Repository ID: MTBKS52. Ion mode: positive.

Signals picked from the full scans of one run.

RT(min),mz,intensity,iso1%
15.91,666.691,3.5e1,-
15.91,670.626,3.4e1,-
15.91,688.667,3.0e1,-
15.91,726.667,1.7e1,-
15.91,513.530,1.5e1,-
15.91,581.579,4.6e1,-
15.91,678.700,4.0e1,-
15.91,561.526,2.9e1,-
15.91,583.611,2.3e1,-
15.91,685.651,1.5e1,-
15.91,217.110,1.5e1,-
15.92,495.472,1.9e1,-
15.92,217.116,1.3e1,-
15.93,473.356,1.3e1,-
15.94,610.615,5.2e1,-
15.94,623.644,3.3e1,-
15.94,245.882,2.9e1,-
15.94,537.529,2.9e1,-
15.94,527.537,2.5e1,-
15.94,223.993,2.4e1,-
15.94,124.091,1.4e1,-
15.94,655.570,1.2e1,-
15.95,662.664,4.4e1,-
15.95,621.617,4.2e1,-
15.95,496.487,4.1e1,-
15.95,691.698,2.6e1,-
15.95,613.557,2.3e1,-
15.95,484.484,2.0e1,-
15.96,520.489,3.4e1,-
15.96,146.985,3.2e1,-
15.96,357.264,2.6e1,-
15.96,470.465,1.6e1,-
15.96,746.753,1.5e1,-
15.97,522.503,5.1e1,-
15.97,526.531,4.9e1,-
15.97,647.629,3.2e1,-
15.97,702.686,3.1e1,-
15.97,284.917,2.8e1,-
15.97,611.629,2.4e1,-
15.97,584.624,2.3e1,-
15.97,165.996,1.8e1,-
15.97,286.907,1.2e1,-
15.97,717.689,1.1e1,-
15.97,508.487,3.9e1,-
15.97,631.602,3.3e1,-
15.97,572.511,3.0e1,-
15.97,401.299,2.8e1,-
15.97,223.989,2.8e1,-
15.97,573.514,2.5e1,-
15.97,486.512,1.7e1,-
15.97,494.826,1.0e1,-
15.98,406.329,5.2e1,-
15.98,609.615,4.2e1,-
15.98,656.617,3.9e1,-
15.98,629.584,3.3e1,-
15.98,704.699,3.2e1,-
15.98,532.488,2.9e1,-
15.98,145.960,2.7e1,-
15.98,285.307,2.7e1,-
15.98,627.561,1.7e1,-
15.98,100.960,8.2e0,-
15.99,630.598,4.2e1,-
15.99,512.519,3.9e1,-
15.99,688.682,3.4e1,-
15.99,718.704,3.0e1,-
15.99,103.960,2.2e1,-
15.99,138.982,1.6e1,-
16.00,624.648,4.8e1,-
16.00,637.632,4.4e1,-
16.00,510.505,4.2e1,-
16.00,384.350,2.7e1,-
16.00,675.650,2.5e1,-
16.00,698.645,2.1e1,-
16.00,679.705,2.0e1,-
16.00,927.246,1.5e1,-
16.00,114.017,9.1e0,-
16.01,664.666,5.0e1,-
16.01,644.616,4.8e1,-
16.01,690.691,4.2e1,-
16.01,678.685,3.9e1,-
16.01,666.684,3.8e1,-
16.01,563.539,3.4e1,-
16.01,645.605,2.8e1,-
16.02,522.510,4.8e1,-
16.02,621.607,4.0e1,-
16.02,614.569,3.9e1,-
16.02,649.650,3.5e1,-
16.02,526.543,3.5e1,-
16.02,693.702,2.0e1,-
16.02,701.662,1.5e1,-
16.02,670.635,3.1e1,-
16.02,511.507,2.5e1,-
16.02,518.466,2.4e1,-
16.02,492.476,2.1e1,-
16.03,146.982,4.8e1,-
16.03,614.550,3.7e1,-
16.03,684.647,3.0e1,-
16.03,223.995,2.7e1,-
16.03,719.742,1.3e1,-
16.04,560.523,4.2e1,-
16.04,628.579,4.0e1,-
16.04,532.483,3.0e1,-
16.04,525.526,2.8e1,-
16.04,293.292,1.4e1,-
16.05,652.669,4.6e1,58
16.06,605.576,4.3e1,-
16.06,631.599,3.6e1,-
16.06,520.483,3.2e1,-
16.06,665.680,2.2e1,-
16.06,547.496,2.1e1,-
16.06,385.294,2.0e1,-
16.06,531.452,1.8e1,-
16.06,683.636,1.6e1,-
16.06,664.472,1.5e1,-
16.06,171.145,1.4e1,-
16.07,524.527,5.2e1,-
16.07,512.519,3.7e1,-
16.07,546.503,3.7e1,-
16.07,645.614,3.2e1,-
16.07,186.985,2.7e1,-
16.07,715.193,2.0e1,-
16.07,556.456,2.0e1,-
16.07,102.128,1.9e1,-
16.08,243.888,5.0e1,-
16.08,666.694,3.9e1,-
16.08,637.643,3.5e1,-
16.08,537.529,3.2e1,-
16.08,245.884,2.4e1,-
16.08,521.478,2.1e1,-
16.08,671.639,1.8e1,-
16.08,102.094,1.7e1,-
16.08,391.288,1.5e1,-
16.08,751.527,1.4e1,-
16.08,607.595,5.0e1,-
16.08,670.627,3.0e1,-
16.08,261.126,7.1e0,-
16.09,591.562,5.0e1,-
16.09,676.678,4.8e1,-
16.09,577.559,4.2e1,-
16.09,182.968,3.5e1,-
16.09,182.194,3.0e1,-
16.09,665.689,3.0e1,-
16.09,357.267,2.8e1,-
16.09,542.564,2.4e1,-
16.09,506.464,2.4e1,-
16.10,630.597,4.9e1,-
16.10,539.534,4.0e1,-
16.10,508.493,3.6e1,-
16.10,513.519,2.1e1,-
16.10,509.485,1.7e1,-
16.11,678.680,3.8e1,-
16.11,668.712,1.2e1,-
16.12,565.559,4.3e1,-
16.12,570.498,2.6e1,-
16.12,504.453,1.8e1,-
16.12,101.014,1.5e1,-
16.13,595.595,4.4e1,-
16.13,506.477,3.4e1,-
16.13,680.702,3.3e1,-
16.13,494.477,2.9e1,-
16.13,635.632,4.3e1,-
16.13,534.504,4.1e1,-
16.13,537.503,3.9e1,-
16.13,598.636,2.5e1,-
16.13,718.720,2.4e1,-
16.13,696.652,2.4e1,-
16.13,313.235,2.0e1,-
16.13,519.473,1.9e1,-
16.13,284.922,1.5e1,-
16.14,565.542,4.6e1,-
16.14,609.612,4.2e1,-
16.14,560.529,3.9e1,-
16.14,141.987,3.7e1,-
16.14,614.565,3.5e1,-
16.14,681.679,2.3e1,-
16.14,643.611,2.2e1,-
16.14,384.350,1.9e1,-
16.14,599.532,1.8e1,-
16.15,646.633,5.1e1,-
16.15,551.531,4.7e1,-
16.15,182.965,3.4e1,-
16.15,401.282,3.1e1,-
16.15,661.655,3.0e1,-
16.15,613.539,2.1e1,-
16.15,453.786,1.8e1,-
16.15,171.153,1.0e1,-
16.16,581.583,5.2e1,-
16.16,637.630,4.3e1,-
16.16,553.556,3.8e1,-
16.16,663.661,3.1e1,-
16.16,691.565,2.1e1,-
16.16,719.692,2.0e1,-
16.16,724.692,1.7e1,-
16.16,115.966,1.3e1,-
16.17,579.565,4.9e1,-
16.17,642.611,3.7e1,-
16.17,629.588,2.7e1,-
16.17,445.328,2.3e1,-
16.17,261.135,1.4e1,-
16.18,524.523,4.6e1,-
